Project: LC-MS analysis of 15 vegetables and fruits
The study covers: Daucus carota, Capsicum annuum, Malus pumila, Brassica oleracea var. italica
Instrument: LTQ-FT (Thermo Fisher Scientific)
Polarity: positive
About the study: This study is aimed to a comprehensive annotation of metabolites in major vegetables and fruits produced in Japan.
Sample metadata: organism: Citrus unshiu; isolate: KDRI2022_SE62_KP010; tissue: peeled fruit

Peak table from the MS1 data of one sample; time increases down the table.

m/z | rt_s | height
836.539 | 4845 | 1.2e4
355.231 | 4845 | 8.4e3
673.424 | 4848 | 1.3e4
253.070 | 4848 | 5.6e3
670.710 | 4850 | 1.7e4
360.262 | 4850 | 7.8e3
750.992 | 4854 | 9.4e3
510.287 | 4854 | 9.4e3
466.293 | 4857 | 3.5e4
839.163 | 4857 | 1.3e4
271.188 | 4857 | 1.1e4
486.289 | 4860 | 1.3e4
329.287 | 4864 | 1.1e4
492.308 | 4868 | 2.5e4
195.087 | 4872 | 8.0e3
698.431 | 4881 | 5.7e4
681.405 | 4881 | 4.8e4
703.386 | 4881 | 3.5e4
357.299 | 4881 | 2.0e4
323.239 | 4886 | 1.2e4
673.641 | 4886 | 9.7e3
748.643 | 4890 | 2.9e4
614.739 | 4895 | 4.0e4
542.322 | 4895 | 2.5e4
674.483 | 4895 | 2.3e4
964.824 | 4900 | 2.7e4
676.593 | 4900 | 1.4e4
452.242 | 4900 | 1.3e4
846.070 | 4900 | 1.2e4
532.347 | 4904 | 3.3e4
353.268 | 4904 | 2.4e4
537.304 | 4904 | 2.2e4
520.464 | 4904 | 6.9e3
357.247 | 4907 | 7.9e3
454.292 | 4915 | 7.3e4
751.769 | 4915 | 1.7e4
342.253 | 4923 | 2.0e4
836.534 | 4923 | 1.1e4
253.070 | 4923 | 5.3e3
494.323 | 4939 | 3.6e4
419.134 | 4939 | 1.8e4
575.502 | 4948 | 1.2e4
311.222 | 4951 | 1.2e4
283.263 | 4951 | 7.7e3
643.586 | 4955 | 8.3e3
622.381 | 4959 | 1.9e4
512.276 | 4959 | 1.0e4
698.433 | 4966 | 4.3e4
703.386 | 4966 | 2.1e4
1120.602 | 4966 | 1.8e4
510.290 | 4966 | 8.4e3
681.406 | 4970 | 1.8e4
357.300 | 4970 | 8.5e3
373.238 | 4970 | 6.1e3
962.245 | 4983 | 3.5e4
959.677 | 4983 | 2.1e4
253.070 | 4983 | 7.2e3
452.242 | 4988 | 2.4e4
542.322 | 4994 | 5.1e4
558.294 | 4994 | 3.8e4
539.315 | 4994 | 2.6e4
959.664 | 4994 | 1.8e4
846.063 | 4994 | 1.6e4
613.691 | 4998 | 2.7e4
671.551 | 4998 | 1.1e4
508.339 | 5002 | 4.6e4
480.308 | 5002 | 3.5e4
277.216 | 5002 | 2.7e4
341.250 | 5006 | 8.3e4
397.218 | 5006 | 1.3e4
973.625 | 5010 | 1.1e5
843.098 | 5014 | 3.7e4
967.413 | 5014 | 2.4e4
677.021 | 5017 | 6.2e4
750.205 | 5017 | 4.5e4
751.767 | 5017 | 1.9e4
281.248 | 5017 | 7.6e3
313.273 | 5021 | 6.7e4
614.740 | 5021 | 5.5e4
610.567 | 5021 | 3.3e4
436.281 | 5021 | 2.8e4
759.567 | 5021 | 2.3e4
959.679 | 5021 | 2.1e4
812.544 | 5021 | 1.9e4
562.952 | 5021 | 1.8e4
612.646 | 5025 | 3.9e4
747.089 | 5025 | 3.8e4
312.362 | 5029 | 4.0e4
311.221 | 5043 | 1.6e4
595.288 | 5048 | 9.7e4
337.273 | 5057 | 1.4e4
1001.592 | 5062 | 2.6e4
339.289 | 5072 | 9.7e4
960.613 | 5072 | 5.9e4
1120.616 | 5072 | 1.9e4
967.424 | 5075 | 2.0e4
391.285 | 5075 | 1.5e4
381.244 | 5083 | 1.3e4
836.531 | 5087 | 1.5e4
1124.109 | 5087 | 1.5e4
512.274 | 5095 | 1.2e4
279.233 | 5102 | 6.4e3
643.586 | 5105 | 1.4e4
836.541 | 5105 | 1.4e4
372.274 | 5110 | 1.8e4
666.601 | 5110 | 1.4e4
271.188 | 5114 | 1.2e4
508.340 | 5119 | 7.8e4
323.239 | 5119 | 1.5e4
354.320 | 5119 | 6.9e3
835.533 | 5122 | 2.8e4
575.504 | 5129 | 1.3e4
534.362 | 5136 | 4.2e4
539.318 | 5136 | 2.1e4
355.286 | 5136 | 1.9e4
357.248 | 5141 | 7.0e3
614.260 | 5149 | 3.1e4
748.641 | 5149 | 2.9e4
254.089 | 5149 | 1.3e4
675.750 | 5153 | 5.0e4
339.289 | 5153 | 3.4e4
843.095 | 5153 | 3.2e4
482.259 | 5153 | 6.3e3
391.283 | 5157 | 1.3e4
967.419 | 5161 | 1.8e4
839.165 | 5161 | 1.7e4
480.237 | 5161 | 1.3e4
670.706 | 5161 | 1.2e4
502.290 | 5164 | 1.5e4
271.188 | 5166 | 1.1e4
836.527 | 5166 | 1.1e4
303.084 | 5166 | 1.1e4
372.276 | 5166 | 9.6e3
613.690 | 5170 | 2.5e4
562.950 | 5170 | 1.4e4
964.826 | 5173 | 2.9e4
311.222 | 5173 | 1.8e4
562.072 | 5173 | 1.7e4
846.067 | 5173 | 1.7e4
852.561 | 5183 | 1.1e4
376.287 | 5190 | 1.3e4
598.382 | 5193 | 1.8e4
401.289 | 5197 | 1.7e4
522.290 | 5197 | 1.2e4
836.539 | 5201 | 1.4e4
255.232 | 5201 | 1.1e4
667.602 | 5201 | 1.1e4
392.230 | 5201 | 5.0e3
275.200 | 5205 | 2.6e4
670.707 | 5205 | 1.3e4
381.245 | 5205 | 9.2e3
293.211 | 5210 | 5.9e4
534.360 | 5215 | 1.9e4
575.502 | 5215 | 1.2e4
847.062 | 5218 | 1.2e4
496.340 | 5221 | 1.0e5
653.536 | 5231 | 1.4e4
644.591 | 5235 | 1.4e4
303.086 | 5235 | 1.1e4
562.955 | 5241 | 1.4e4
469.311 | 5244 | 2.3e4
846.081 | 5244 | 1.2e4
475.297 | 5248 | 1.4e4
512.274 | 5251 | 1.6e4
751.764 | 5251 | 1.3e4
468.308 | 5254 | 6.8e4
561.199 | 5254 | 1.1e4
759.576 | 5257 | 1.9e4
299.239 | 5257 | 9.2e3
392.227 | 5257 | 5.9e3
466.264 | 5260 | 1.1e4
758.568 | 5268 | 4.3e4
376.288 | 5268 | 1.0e4
271.187 | 5268 | 9.6e3
522.283 | 5272 | 6.4e4
279.232 | 5272 | 4.1e4
962.243 | 5276 | 2.5e4
207.160 | 5276 | 8.8e3
643.588 | 5283 | 2.4e4
254.089 | 5283 | 9.3e3
323.239 | 5286 | 9.7e3
595.290 | 5289 | 9.2e3
494.324 | 5293 | 3.0e4
752.516 | 5293 | 1.6e4
835.539 | 5295 | 2.2e4
846.070 | 5298 | 1.3e4
327.078 | 5298 | 9.1e3
410.239 | 5308 | 8.9e3
427.305 | 5311 | 1.6e4
508.340 | 5311 | 1.2e4
962.252 | 5315 | 2.2e4
959.676 | 5315 | 1.7e4
452.254 | 5315 | 7.1e3
297.242 | 5319 | 2.3e4
640.559 | 5319 | 1.1e4
624.399 | 5321 | 2.2e4
419.132 | 5321 | 9.2e3
522.355 | 5323 | 4.9e4
967.421 | 5326 | 1.9e4
281.248 | 5330 | 8.9e3
836.539 | 5333 | 1.4e4
470.262 | 5333 | 1.0e4
959.686 | 5336 | 1.5e4
575.507 | 5336 | 8.7e3
352.305 | 5344 | 7.1e3
613.691 | 5347 | 2.4e4
510.296 | 5347 | 6.9e3
463.280 | 5354 | 1.1e4
852.566 | 5354 | 1.0e4
325.257 | 5354 | 7.5e3
620.439 | 5362 | 2.0e4
300.289 | 5367 | 2.3e4
468.308 | 5373 | 3.6e4
839.158 | 5373 | 1.7e4
463.284 | 5373 | 1.4e4
575.498 | 5373 | 1.2e4
750.204 | 5377 | 4.6e4
534.295 | 5377 | 4.3e4
962.247 | 5377 | 3.6e4
496.476 | 5377 | 1.2e4
574.317 | 5382 | 5.4e4
748.642 | 5382 | 3.7e4
751.769 | 5382 | 1.8e4
496.223 | 5382 | 1.2e4
808.625 | 5387 | 7.2e4
518.322 | 5387 | 5.0e4
524.300 | 5387 | 1.7e4
204.086 | 5387 | 1.3e4
675.751 | 5392 | 7.0e4
612.646 | 5392 | 4.4e4
843.097 | 5392 | 4.0e4
523.296 | 5392 | 1.3e4
614.740 | 5397 | 5.5e4
671.964 | 5397 | 4.1e4
964.823 | 5397 | 3.6e4
610.567 | 5397 | 3.1e4
967.420 | 5397 | 2.9e4
494.325 | 5402 | 1.9e4
517.722 | 5402 | 1.3e4
962.235 | 5413 | 3.0e4
615.792 | 5413 | 2.5e4
329.288 | 5413 | 1.4e4
600.332 | 5428 | 3.9e4
519.209 | 5428 | 1.2e4
544.335 | 5433 | 2.6e4
834.638 | 5438 | 5.0e4
522.291 | 5438 | 3.2e4
511.297 | 5438 | 1.4e4
663.283 | 5438 | 1.3e4
329.289 | 5445 | 1.3e4
437.374 | 5450 | 4.2e4
300.290 | 5450 | 2.8e4
560.312 | 5450 | 2.4e4
283.262 | 5450 | 1.3e4
282.279 | 5454 | 7.5e4
843.095 | 5454 | 3.0e4
352.304 | 5454 | 8.5e3
846.069 | 5459 | 1.5e4
277.216 | 5464 | 6.3e4
644.589 | 5464 | 1.9e4
277.180 | 5464 | 1.2e4
325.257 | 5464 | 1.1e4
239.212 | 5472 | 1.0e4
511.303 | 5475 | 1.8e4
494.296 | 5475 | 9.9e3
354.316 | 5484 | 8.2e3
359.261 | 5487 | 1.8e4
376.287 | 5491 | 3.5e4
358.276 | 5491 | 2.6e4
281.247 | 5500 | 1.2e4
344.270 | 5500 | 8.5e3
454.265 | 5500 | 7.8e3
428.338 | 5500 | 7.5e3
282.279 | 5504 | 7.1e4
300.289 | 5504 | 3.0e4
964.819 | 5509 | 2.4e4
835.534 | 5509 | 2.4e4
254.090 | 5509 | 7.8e3
846.066 | 5512 | 1.6e4
557.304 | 5516 | 1.8e4
466.267 | 5516 | 1.1e4
414.233 | 5516 | 6.8e3
536.379 | 5519 | 7.7e4
357.300 | 5519 | 3.5e4
541.336 | 5519 | 2.4e4
501.339 | 5519 | 1.9e4
575.501 | 5519 | 1.3e4
271.188 | 5519 | 9.9e3
346.283 | 5519 | 9.5e3
487.294 | 5519 | 9.5e3
342.252 | 5519 | 8.9e3
279.232 | 5522 | 8.2e3
558.313 | 5524 | 1.5e4
505.223 | 5529 | 2.6e4
303.087 | 5529 | 7.8e3
522.250 | 5532 | 4.6e4
668.605 | 5532 | 1.3e4
391.284 | 5532 | 1.2e4
510.292 | 5532 | 1.1e4
673.639 | 5532 | 7.7e3
835.543 | 5536 | 1.8e4
759.566 | 5536 | 1.4e4
325.255 | 5536 | 1.3e4
524.302 | 5543 | 9.9e3
504.320 | 5543 | 8.9e3
484.275 | 5547 | 1.2e4
361.221 | 5552 | 1.3e4
504.327 | 5555 | 9.8e3
204.087 | 5558 | 1.4e4
575.509 | 5558 | 1.0e4
392.228 | 5558 | 7.2e3
410.238 | 5565 | 1.0e4
562.950 | 5569 | 1.5e4
540.298 | 5569 | 8.8e3
300.288 | 5569 | 7.7e3
653.519 | 5576 | 1.4e4
354.318 | 5576 | 1.1e4
254.088 | 5576 | 8.1e3
668.609 | 5581 | 1.2e4
967.418 | 5591 | 2.8e4
536.379 | 5595 | 3.8e4
677.021 | 5599 | 7.8e4
671.965 | 5599 | 4.0e4
962.244 | 5599 | 3.4e4
674.483 | 5599 | 3.0e4
839.164 | 5599 | 1.9e4
440.242 | 5604 | 4.2e4
964.825 | 5604 | 3.5e4
610.567 | 5604 | 3.2e4
522.250 | 5604 | 1.5e4
560.310 | 5609 | 5.0e4
847.062 | 5609 | 1.9e4
641.571 | 5609 | 1.7e4
600.331 | 5614 | 8.8e4
544.338 | 5614 | 5.1e4
750.205 | 5619 | 4.9e4
747.090 | 5619 | 4.4e4
562.951 | 5619 | 2.5e4
279.232 | 5619 | 1.6e4
517.718 | 5619 | 1.2e4
283.264 | 5619 | 8.4e3
675.750 | 5624 | 7.2e4
550.317 | 5624 | 1.9e4
522.484 | 5624 | 1.3e4
239.213 | 5624 | 9.7e3
522.225 | 5628 | 1.3e4
522.740 | 5628 | 6.1e3
673.221 | 5633 | 6.3e4
614.231 | 5633 | 4.6e4
843.096 | 5633 | 4.2e4
640.559 | 5633 | 1.8e4
601.335 | 5637 | 2.9e4
562.071 | 5641 | 2.1e4
846.070 | 5647 | 1.9e4
522.608 | 5647 | 9.3e3
512.273 | 5652 | 2.5e4
190.050 | 5652 | 1.4e4
967.426 | 5657 | 2.4e4
613.690 | 5657 | 2.2e4
343.264 | 5661 | 1.2e4
329.289 | 5661 | 1.0e4
341.251 | 5664 | 2.4e4
839.171 | 5664 | 1.7e4
847.070 | 5668 | 1.7e4
297.242 | 5668 | 1.6e4
641.568 | 5668 | 1.3e4
640.553 | 5675 | 1.7e4
614.250 | 5678 | 3.5e4
653.523 | 5678 | 1.6e4
749.424 | 5678 | 1.3e4
271.188 | 5678 | 7.8e3
510.290 | 5681 | 1.1e4
204.086 | 5684 | 8.1e3
468.282 | 5686 | 1.0e4
450.264 | 5689 | 9.4e3
353.268 | 5693 | 3.1e4
647.542 | 5693 | 1.8e4
836.559 | 5697 | 8.1e3
967.419 | 5704 | 2.1e4
283.263 | 5704 | 2.1e4
641.555 | 5707 | 1.2e4
239.212 | 5707 | 8.2e3
759.579 | 5713 | 1.6e4
645.585 | 5713 | 1.4e4
279.232 | 5713 | 1.3e4
494.288 | 5713 | 9.3e3
454.265 | 5715 | 1.2e4
512.279 | 5717 | 9.7e3
959.681 | 5721 | 2.3e4
749.415 | 5721 | 1.4e4
575.499 | 5721 | 8.6e3
747.090 | 5727 | 3.8e4
450.270 | 5727 | 1.3e4
524.306 | 5727 | 1.3e4
482.324 | 5729 | 4.3e4
847.062 | 5729 | 1.5e4
600.318 | 5729 | 1.1e4
352.303 | 5731 | 1.3e4
494.296 | 5731 | 1.1e4
468.275 | 5737 | 1.0e4
